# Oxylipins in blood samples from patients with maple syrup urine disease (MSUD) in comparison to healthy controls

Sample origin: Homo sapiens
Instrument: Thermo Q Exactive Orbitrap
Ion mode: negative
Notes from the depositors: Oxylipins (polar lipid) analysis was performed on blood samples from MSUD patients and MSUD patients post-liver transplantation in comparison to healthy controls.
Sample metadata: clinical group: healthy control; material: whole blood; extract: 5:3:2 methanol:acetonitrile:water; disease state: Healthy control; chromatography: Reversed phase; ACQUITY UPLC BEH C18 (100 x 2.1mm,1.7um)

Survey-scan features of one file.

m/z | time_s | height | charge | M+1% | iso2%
458.643 | 41 | 4.9e5 | - | - | -
386.708 | 41 | 4.8e5 | - | - | -
300.749 | 41 | 5.4e6 | - | - | -
316.723 | 41 | 4.7e6 | - | - | -
302.746 | 41 | 3.9e6 | - | - | -
318.720 | 41 | 3.5e6 | - | - | -
242.790 | 41 | 2.9e6 | - | - | -
314.726 | 41 | 2.7e6 | - | - | -
226.816 | 41 | 2.3e6 | - | - | -
112.895 | 41 | 2.3e6 | - | - | -
240.793 | 41 | 2.1e6 | - | - | -
258.764 | 41 | 1.7e6 | - | - | -
332.697 | 41 | 1.6e6 | - | - | -
320.718 | 41 | 1.5e6 | - | - | -
182.834 | 41 | 1.4e6 | - | - | -
374.682 | 41 | 1.4e6 | - | - | -
334.694 | 41 | 1.3e6 | - | - | -
256.767 | 41 | 1.2e6 | - | - | -
260.762 | 41 | 1.1e6 | - | - | -
392.653 | 41 | 1.1e6 | - | - | -
360.705 | 41 | 9.8e5 | - | - | -
330.700 | 41 | 8.2e5 | - | - | -
170.854 | 41 | 7.7e5 | - | - | -
452.609 | 41 | 7.4e5 | - | - | -
466.585 | 41 | 7.3e5 | - | - | -
378.676 | 41 | 7.0e5 | - | - | -
372.685 | 41 | 6.9e5 | - | - | -
204.004 | 41 | 6.6e5 | - | - | -
208.845 | 41 | 6.6e5 | - | - | -
154.880 | 41 | 6.3e5 | - | - | -
336.692 | 41 | 6.1e5 | - | - | -
394.650 | 41 | 5.9e5 | - | - | -
186.828 | 41 | 5.5e5 | - | - | -
218.994 | 41 | 5.3e5 | - | - | -
378.723 | 41 | 5.0e5 | - | - | -
388.659 | 41 | 4.9e5 | - | - | -
298.752 | 42 | 3.2e6 | - | - | -
284.775 | 42 | 3.2e6 | - | - | -
150.886 | 42 | 2.1e6 | - | - | -
286.772 | 42 | 2.1e6 | - | - | -
282.778 | 42 | 2.0e6 | - | - | -
168.857 | 42 | 2.0e6 | - | - | -
152.883 | 42 | 2.0e6 | - | - | -
224.819 | 42 | 1.7e6 | - | - | -
184.831 | 42 | 1.6e6 | - | - | -
304.744 | 42 | 1.5e6 | - | - | -
376.679 | 42 | 1.5e6 | - | - | -
328.059 | 42 | 1.3e6 | - | - | -
390.656 | 42 | 1.3e6 | - | - | -
228.813 | 42 | 1.2e6 | - | - | -
450.612 | 42 | 1.1e6 | - | - | -
448.614 | 42 | 1.1e6 | - | - | -
434.638 | 42 | 1.1e6 | - | - | -
344.032 | 42 | 1.1e6 | - | - | -
508.570 | 42 | 9.9e5 | - | - | -
432.640 | 42 | 9.4e5 | - | - | -
506.573 | 42 | 8.6e5 | - | - | -
524.544 | 42 | 8.5e5 | - | - | -
582.503 | 42 | 8.1e5 | - | - | -
210.842 | 42 | 7.8e5 | - | - | -
288.769 | 42 | 7.8e5 | - | - | -
656.436 | 42 | 7.7e5 | - | - | -
640.461 | 42 | 7.3e5 | - | - | -
584.500 | 42 | 7.2e5 | - | - | -
658.433 | 42 | 7.1e5 | - | - | -
128.891 | 42 | 7.1e5 | - | - | -
464.588 | 42 | 7.0e5 | - | - | -
510.567 | 42 | 6.9e5 | - | - | -
526.541 | 42 | 6.6e5 | - | - | -
522.547 | 42 | 6.6e5 | - | - | -
401.991 | 42 | 6.5e5 | - | - | -
598.477 | 42 | 6.5e5 | - | - | -
642.459 | 42 | 6.5e5 | - | - | -
436.635 | 42 | 6.2e5 | - | - | -
566.528 | 42 | 6.1e5 | - | - | -
266.804 | 42 | 5.6e5 | - | - | -
356.711 | 42 | 5.5e5 | - | - | -
568.526 | 42 | 5.4e5 | - | - | -
644.456 | 42 | 5.2e5 | - | - | -
416.667 | 42 | 5.1e5 | - | - | -
580.506 | 42 | 4.8e5 | - | - | -
246.785 | 42 | 4.8e5 | - | - | -
674.407 | 42 | 4.8e5 | - | - | -
269.088 | 42 | 4.8e6 | 1 | 11 | -
131.045 | 42 | 1.5e6 | - | - | -
180.066 | 42 | 1.3e6 | - | - | -
358.708 | 42 | 9.8e5 | - | - | -
290.088 | 42 | 8.5e5 | - | - | -
268.801 | 42 | 8.2e5 | - | - | -
130.888 | 42 | 7.7e5 | - | - | -
181.965 | 42 | 7.3e5 | - | - | -
492.596 | 42 | 5.9e5 | - | - | -
270.798 | 42 | 5.4e5 | - | - | -
490.599 | 42 | 5.1e5 | - | - | -
624.486 | 42 | 4.9e5 | - | - | -
215.032 | 42 | 1.1e8 | 1 | 7 | 32
145.061 | 42 | 9.9e6 | - | - | -
128.034 | 42 | 5.8e6 | 1 | 5 | -
191.019 | 42 | 4.0e6 | 1 | 7 | -
367.105 | 42 | 1.8e6 | 1 | 17 | -
256.059 | 42 | 1.8e6 | - | - | -
135.030 | 42 | 1.2e6 | - | - | -
277.074 | 42 | 1.0e6 | - | - | -
197.067 | 42 | 7.5e5 | - | - | -
258.057 | 42 | 5.6e5 | - | - | -
494.594 | 42 | 4.9e5 | - | - | -
243.062 | 42 | 4.8e5 | - | - | -
167.020 | 43 | 2.9e7 | 1 | 6 | -
199.037 | 43 | 1.8e6 | - | - | -
202.997 | 43 | 9.7e5 | - | - | -
275.054 | 43 | 9.7e5 | - | - | -
130.061 | 43 | 9.1e5 | - | - | -
147.029 | 43 | 8.8e5 | - | - | -
217.047 | 43 | 7.8e5 | - | - | -
115.002 | 43 | 6.4e5 | - | - | -
201.034 | 43 | 6.4e5 | - | - | -
129.018 | 43 | 6.1e5 | - | - | -
183.015 | 43 | 5.5e5 | - | - | -
146.045 | 43 | 7.0e6 | 1 | 6 | 3
124.006 | 43 | 6.5e6 | 1 | 3 | 5
133.013 | 43 | 4.2e6 | 1 | 5 | -
377.086 | 43 | 2.1e6 | 1 | 14 | 35
134.046 | 43 | 1.2e6 | - | - | -
129.054 | 43 | 1.2e6 | - | - | -
149.044 | 43 | 8.3e5 | - | - | -
115.039 | 43 | 6.6e5 | - | - | -
174.088 | 43 | 6.4e5 | - | - | -
395.096 | 43 | 5.2e5 | - | - | -
279.039 | 43 | 5.0e5 | - | - | -
130.086 | 43 | 8.6e5 | - | - | -
306.077 | 44 | 1.1e7 | - | - | -
195.050 | 44 | 1.1e7 | 1 | 7 | 1
132.029 | 44 | 5.4e6 | 1 | 5 | -
116.927 | 44 | 3.4e6 | - | - | -
165.039 | 44 | 2.3e6 | - | - | -
191.055 | 44 | 1.7e6 | - | - | -
197.031 | 44 | 7.1e5 | - | - | -
308.073 | 44 | 5.3e5 | - | - | -
348.998 | 44 | 5.2e5 | - | - | -
136.890 | 44 | 6.9e6 | - | - | -
135.894 | 44 | 2.7e6 | - | - | -
277.033 | 44 | 1.8e6 | - | - | -
132.899 | 44 | 1.1e6 | - | - | -
137.891 | 44 | 8.2e5 | - | - | -
160.841 | 44 | 6.3e5 | - | - | -
162.838 | 44 | 5.1e5 | - | - | -
134.893 | 44 | 2.3e7 | - | - | -
177.040 | 45 | 1.3e6 | - | - | -
118.898 | 45 | 2.1e6 | - | - | -
150.888 | 45 | 2.0e6 | - | - | -
346.056 | 45 | 1.9e6 | 1 | 13 | -
168.990 | 45 | 1.5e6 | - | - | -
152.885 | 45 | 7.3e5 | - | - | -
116.070 | 45 | 6.5e5 | - | - | -
120.895 | 45 | 6.5e5 | - | - | -
611.145 | 45 | 6.0e6 | 1 | 23 | 9
215.067 | 45 | 2.1e6 | 1 | 10 | -
132.945 | 45 | 1.1e6 | - | - | -
144.869 | 45 | 6.1e5 | - | - | -
261.073 | 45 | 5.3e5 | - | - | -
352.997 | 46 | 2.3e6 | - | - | -
146.866 | 46 | 5.9e5 | - | - | -
291.083 | 46 | 1.1e8 | 1 | 11 | 2
347.040 | 46 | 1.8e7 | 1 | 11 | 2
348.001 | 46 | 4.6e6 | 1 | 7 | 2
259.022 | 46 | 1.3e6 | 1 | 7 | -
307.080 | 46 | 1.2e6 | 1 | 14 | -
302.908 | 46 | 1.2e6 | - | - | -
233.078 | 46 | 7.4e5 | - | - | -
229.012 | 46 | 6.8e5 | - | - | -
247.093 | 46 | 6.8e5 | - | - | -
176.935 | 46 | 5.9e5 | - | - | -
203.067 | 46 | 5.9e5 | - | - | -
445.018 | 46 | 5.4e5 | - | - | -
194.946 | 46 | 4.8e5 | - | - | -
343.995 | 46 | 3.1e7 | 1 | 11 | 2
338.989 | 46 | 1.1e7 | 1 | 8 | 3
426.022 | 46 | 5.7e6 | 1 | 8 | -
342.000 | 46 | 2.1e6 | 1 | 11 | -
354.994 | 46 | 1.2e6 | 1 | 24 | 72
558.064 | 46 | 8.6e5 | 1 | 18 | -
565.048 | 46 | 8.1e5 | - | - | -
273.073 | 46 | 6.2e5 | - | - | -
411.043 | 46 | 5.9e5 | - | - | -
369.006 | 46 | 2.5e6 | - | - | -
184.985 | 46 | 1.5e6 | - | - | -
389.061 | 46 | 8.0e5 | 1 | 15 | -
376.945 | 47 | 5.0e5 | - | - | -
197.807 | 47 | 3.9e6 | 1 | 3 | 48
195.810 | 47 | 2.9e6 | 1 | 2 | -
264.952 | 47 | 2.5e7 | 1 | 4 | 2
166.974 | 47 | 3.0e6 | 1 | 4 | -
505.988 | 47 | 8.5e5 | 1 | 14 | -
389.051 | 48 | 9.9e5 | 1 | 15 | -
100.998 | 51 | 6.3e5 | - | - | -
119.034 | 52 | 6.4e5 | - | - | -
164.071 | 52 | 1.6e7 | 1 | 10 | -
203.082 | 52 | 1.1e7 | 1 | 12 | -
611.145 | 52 | 6.6e6 | 1 | 24 | 10
128.034 | 52 | 6.5e6 | 1 | 5 | -
130.086 | 52 | 6.2e6 | 1 | 6 | -
306.077 | 52 | 5.6e6 | 1 | 11 | 5
191.019 | 52 | 2.6e6 | 1 | 7 | -
180.999 | 52 | 2.1e6 | - | - | -
117.018 | 52 | 1.8e6 | - | - | -
165.041 | 52 | 1.7e6 | - | - | -
180.066 | 52 | 1.6e6 | - | - | -
197.031 | 52 | 1.2e6 | - | - | -
195.051 | 52 | 1.1e6 | - | - | -
213.026 | 52 | 1.0e6 | - | - | -
443.124 | 52 | 1.0e6 | 1 | 20 | -
170.020 | 52 | 7.7e5 | - | - | -
133.013 | 52 | 7.3e5 | - | - | -
147.044 | 52 | 7.3e5 | - | - | -
147.029 | 52 | 6.4e5 | - | - | -
147.066 | 52 | 6.0e5 | - | - | -
129.018 | 52 | 5.2e5 | - | - | -
115.002 | 52 | 4.8e5 | - | - | -
291.084 | 52 | 3.3e7 | 1 | 10 | 2
343.995 | 52 | 2.9e7 | 1 | 12 | 2
347.040 | 52 | 1.0e7 | 1 | 11 | 3
103.039 | 52 | 8.0e6 | 1 | 5 | -
127.050 | 52 | 8.5e5 | - | - | -
132.029 | 52 | 8.4e5 | - | - | -
633.128 | 52 | 8.3e5 | 1 | 24 | -
154.061 | 52 | 6.8e5 | - | - | -
139.050 | 52 | 6.2e5 | - | - | -
111.019 | 52 | 6.1e5 | - | - | -
649.101 | 52 | 6.1e5 | 1 | 26 | 20
168.990 | 52 | 5.6e5 | - | - | -
108.019 | 52 | 5.5e5 | - | - | -
179.057 | 53 | 4.0e6 | 1 | 7 | 3
215.032 | 53 | 2.0e6 | 1 | 6 | 30
329.040 | 53 | 1.2e6 | - | - | -
145.061 | 53 | 8.2e5 | - | - | -
146.045 | 53 | 8.2e5 | - | - | -
215.067 | 53 | 6.6e5 | - | - | -
233.078 | 53 | 5.1e5 | - | - | -
313.066 | 53 | 1.7e6 | 1 | 11 | -
134.893 | 53 | 1.4e6 | - | - | -
259.023 | 53 | 5.8e5 | - | - | -
348.001 | 53 | 4.9e6 | 1 | 8 | -
154.927 | 53 | 6.6e5 | - | - | -
122.035 | 54 | 2.1e6 | - | - | -
107.024 | 54 | 1.0e6 | - | - | -
140.045 | 54 | 8.1e5 | - | - | -
110.035 | 54 | 7.6e5 | - | - | -
137.034 | 54 | 6.8e5 | - | - | -
166.061 | 54 | 6.2e5 | - | - | -
113.034 | 54 | 6.0e5 | - | - | -
164.046 | 54 | 5.8e5 | - | - | -
151.050 | 54 | 5.6e5 | - | - | -
354.994 | 54 | 5.4e5 | 1 | 28 | 75
107.043 | 54 | 6.7e5 | - | - | -
367.010 | 54 | 5.6e5 | - | - | -
338.989 | 55 | 6.5e6 | 1 | 7 | 3
369.006 | 55 | 4.4e6 | 1 | 14 | 7
426.023 | 55 | 4.4e6 | - | - | -
115.039 | 55 | 3.0e6 | 1 | 7 | -
342.000 | 55 | 1.8e6 | - | - | -
302.908 | 55 | 1.1e6 | - | - | -
347.003 | 55 | 1.0e6 | - | - | -
352.997 | 55 | 1.0e6 | - | - | -
184.985 | 55 | 8.8e5 | - | - | -
285.990 | 55 | 5.6e5 | - | - | -
565.048 | 55 | 5.5e5 | - | - | -
195.810 | 55 | 5.4e5 | - | - | -
368.009 | 55 | 4.9e5 | - | - | -
106.040 | 55 | 9.5e6 | - | - | -
109.039 | 55 | 3.6e6 | - | - | -
136.050 | 55 | 1.9e6 | - | - | -
148.051 | 55 | 1.7e6 | - | - | -
181.050 | 55 | 1.6e6 | 1 | 8 | -
163.062 | 55 | 1.3e6 | - | - | -
134.035 | 55 | 1.3e6 | - | - | -
125.034 | 55 | 1.2e6 | - | - | -
132.055 | 55 | 1.2e6 | 1 | 9 | -
130.040 | 55 | 1.0e6 | - | - | -
145.051 | 55 | 9.6e5 | - | - | -
121.039 | 55 | 9.6e5 | - | - | -
107.035 | 55 | 8.7e5 | - | - | -
346.993 | 55 | 8.4e5 | - | - | -
121.051 | 55 | 7.9e5 | - | - | -
175.062 | 55 | 6.8e5 | - | - | -
197.807 | 55 | 6.3e5 | - | - | -
162.066 | 55 | 6.3e5 | - | - | -
118.040 | 55 | 6.3e5 | - | - | -
138.066 | 55 | 6.2e5 | - | - | -
152.045 | 55 | 5.6e5 | - | - | -
131.035 | 55 | 5.3e5 | - | - | -
189.077 | 55 | 5.3e5 | - | - | -
159.066 | 55 | 5.3e5 | - | - | -
149.046 | 55 | 5.1e5 | - | - | -
133.051 | 55 | 5.0e5 | - | - | -
142.065 | 56 | 4.6e6 | 1 | 10 | -
186.055 | 56 | 2.9e6 | 1 | 9 | -
245.130 | 56 | 7.8e5 | 1 | 16 | -
124.050 | 57 | 8.7e5 | - | - | -
165.066 | 58 | 5.1e5 | - | - | -
264.952 | 59 | 2.9e7 | - | - | -
166.974 | 59 | 2.7e6 | 1 | 5 | -
158.978 | 59 | 7.4e5 | - | - | -
351.998 | 59 | 6.3e5 | - | - | -
266.956 | 59 | 6.1e5 | - | - | -
164.926 | 59 | 5.9e5 | - | - | -
354.062 | 59 | 5.4e5 | - | - | -
265.956 | 60 | 1.0e6 | - | - | -
138.055 | 61 | 7.6e6 | 1 | 8 | -
182.045 | 61 | 1.1e6 | 1 | 8 | -
190.054 | 62 | 9.2e5 | - | - | -
188.986 | 64 | 2.1e6 | 1 | 8 | -
117.054 | 64 | 4.1e6 | 1 | 6 | -
377.136 | 66 | 6.1e5 | 1 | 18 | -
172.991 | 66 | 1.6e6 | - | - | -
263.104 | 67 | 1.4e6 | 1 | 14 | -
212.002 | 68 | 1.7e6 | - | - | -
129.054 | 70 | 1.2e7 | 1 | 7 | -
286.934 | 70 | 2.6e6 | - | - | -
359.125 | 70 | 1.2e6 | 1 | 18 | -
224.056 | 71 | 5.6e5 | - | - | -
178.050 | 72 | 5.4e6 | 1 | 8 | -
208.061 | 73 | 7.9e5 | 1 | 11 | -
131.070 | 73 | 7.3e5 | 1 | 8 | -
127.086 | 79 | 8.0e5 | - | - | -
166.974 | 83 | 2.6e6 | - | - | -
113.071 | 83 | 1.0e6 | - | - | -
121.028 | 86 | 1.5e6 | 1 | 8 | -
363.869 | 90 | 9.5e5 | - | - | -
155.082 | 92 | 1.2e6 | - | - | -
164.082 | 92 | 9.9e5 | - | - | -
126.055 | 92 | 7.8e5 | - | - | -
140.070 | 92 | 6.5e5 | - | - | -
149.071 | 92 | 5.8e5 | - | - | -
183.077 | 92 | 5.5e5 | - | - | -
167.082 | 92 | 4.9e5 | - | - | -
125.071 | 92 | 9.5e5 | 1 | 7 | -
194.093 | 92 | 5.6e5 | - | - | -
173.081 | 93 | 5.3e5 | - | - | -
187.006 | 94 | 1.1e7 | 1 | 8 | 4
462.192 | 95 | 4.9e5 | - | - | -
178.098 | 105 | 1.5e6 | - | - | -
120.055 | 106 | 1.2e6 | 1 | 8 | -
150.066 | 107 | 1.5e6 | - | - | -
123.055 | 107 | 9.2e5 | - | - | -
163.062 | 107 | 8.4e5 | 1 | 9 | -
107.035 | 107 | 7.2e5 | - | - | -
166.098 | 107 | 6.6e5 | - | - | -
145.051 | 107 | 6.4e5 | - | - | -
106.040 | 107 | 8.2e6 | - | - | -
149.936 | 108 | 5.4e5 | - | - | -
146.960 | 108 | 6.3e5 | - | - | -
116.927 | 114 | 9.8e6 | - | - | -
238.072 | 115 | 4.8e5 | 1 | 14 | -
359.125 | 116 | 6.1e6 | 1 | 20 | 3
381.107 | 116 | 5.4e5 | 1 | 18 | -
202.090 | 117 | 5.8e5 | - | - | -
397.151 | 117 | 2.3e6 | 1 | 22 | 4
130.086 | 117 | 1.4e6 | 1 | 7 | -
117.927 | 118 | 1.1e6 | - | - | -
134.046 | 118 | 3.6e6 | - | - | -
254.067 | 118 | 6.5e5 | 1 | 13 | -
116.070 | 118 | 5.8e5 | - | - | -
199.006 | 120 | 1.9e6 | 1 | 9 | 5
516.202 | 120 | 6.9e5 | - | - | -
411.130 | 120 | 4.3e6 | 1 | 23 | 4
134.046 | 120 | 3.5e6 | - | - | -
433.112 | 120 | 4.8e5 | 1 | 21 | -
144.044 | 122 | 1.7e6 | 1 | 9 | -
238.072 | 123 | 2.0e6 | 1 | 11 | -
306.077 | 123 | 5.7e5 | - | - | -
460.176 | 124 | 3.1e6 | 1 | 23 | 4
187.097 | 125 | 3.7e6 | 1 | 10 | -
432.181 | 125 | 3.0e6 | 1 | 19 | 3
143.070 | 125 | 5.4e5 | 1 | 7 | -
189.113 | 128 | 6.3e5 | 1 | 10 | -
474.192 | 128 | 1.0e6 | - | - | -
134.046 | 128 | 3.7e6 | - | - | -
313.120 | 131 | 3.3e6 | 1 | 19 | 2
397.151 | 132 | 4.8e5 | 1 | 24 | -
255.114 | 133 | 8.7e5 | 1 | 17 | -
389.136 | 133 | 7.0e5 | 1 | 21 | -
462.178 | 134 | 4.9e5 | 1 | 26 | -
495.224 | 135 | 6.1e5 | 1 | 25 | -
539.250 | 135 | 5.7e5 | 1 | 35 | -
189.113 | 136 | 7.6e5 | 1 | 11 | -
134.060 | 136 | 3.5e6 | 1 | 8 | -
178.050 | 136 | 1.9e6 | 1 | 8 | -
313.120 | 137 | 3.4e6 | 1 | 20 | 2
158.975 | 137 | 2.2e6 | - | - | -
530.218 | 137 | 5.8e5 | 1 | 26 | -
213.022 | 137 | 6.6e5 | 1 | 11 | -
145.086 | 139 | 4.6e6 | 1 | 8 | -
162.055 | 142 | 2.7e6 | 1 | 9 | -
407.208 | 142 | 5.7e5 | 1 | 25 | -
201.113 | 144 | 1.1e6 | 1 | 11 | -
221.118 | 144 | 4.3e6 | 1 | 15 | -
289.106 | 144 | 2.6e6 | 1 | 15 | 1
351.076 | 144 | 6.7e5 | 1 | 14 | -
189.091 | 144 | 5.6e5 | 1 | 12 | -
158.975 | 144 | 2.5e6 | - | - | -
